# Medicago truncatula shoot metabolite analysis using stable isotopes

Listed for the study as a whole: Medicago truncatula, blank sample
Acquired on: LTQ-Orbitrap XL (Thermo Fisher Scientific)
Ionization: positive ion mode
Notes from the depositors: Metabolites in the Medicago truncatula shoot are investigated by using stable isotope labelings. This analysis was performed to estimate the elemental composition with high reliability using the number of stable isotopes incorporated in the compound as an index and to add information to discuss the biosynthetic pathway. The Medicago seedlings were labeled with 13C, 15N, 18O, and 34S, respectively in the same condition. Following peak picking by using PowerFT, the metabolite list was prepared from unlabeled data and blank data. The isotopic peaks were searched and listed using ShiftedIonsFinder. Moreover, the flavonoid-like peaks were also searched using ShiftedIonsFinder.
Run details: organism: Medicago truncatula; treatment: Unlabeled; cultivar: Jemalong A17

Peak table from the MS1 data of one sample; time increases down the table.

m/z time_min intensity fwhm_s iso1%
396.224 25.25 1.1e5 9 -
319.103 25.25 1.0e5 9 -
561.266 25.25 1.0e5 9 -
725.304 25.25 9.6e4 11 39
563.141 25.29 6.7e5 9 28
712.273 25.29 4.4e5 11 37
572.292 25.29 3.1e5 9 23
533.235 25.29 2.1e5 13 31
175.148 25.29 2.0e5 11 -
490.229 25.29 1.7e5 15 -
915.364 25.29 1.7e5 9 -
600.324 25.29 1.5e5 9 -
647.272 25.29 1.4e5 17 -
555.266 25.29 1.4e5 9 -
608.200 25.29 1.0e5 13 23
1166.634 25.33 1.6e5 9 62
681.386 25.33 1.2e5 9 25
719.279 25.36 4.8e5 9 70
1444.661 25.36 4.6e5 9 69
1399.604 25.36 3.9e5 9 71
1267.561 25.36 3.6e5 9 62
447.093 25.36 3.3e5 11 25
1135.519 25.36 2.2e5 9 60
1421.586 25.36 1.3e5 9 62
1240.598 25.36 1.2e5 9 51
468.281 25.40 3.2e5 11 24
525.364 25.40 3.0e5 9 23
913.408 25.40 1.5e5 9 54
495.155 25.40 1.2e5 11 -
209.154 25.40 1.2e5 26 13
646.268 25.43 4.2e5 15 66
439.197 25.43 4.2e5 9 27
990.492 25.43 2.6e5 9 54
1275.564 25.43 2.2e5 15 59
552.172 25.43 2.1e5 9 -
248.081 25.43 2.0e5 11 28
191.143 25.43 1.5e5 11 -
538.229 25.43 1.3e5 11 21
540.199 25.43 1.2e5 11 -
1018.523 25.43 1.2e5 11 61
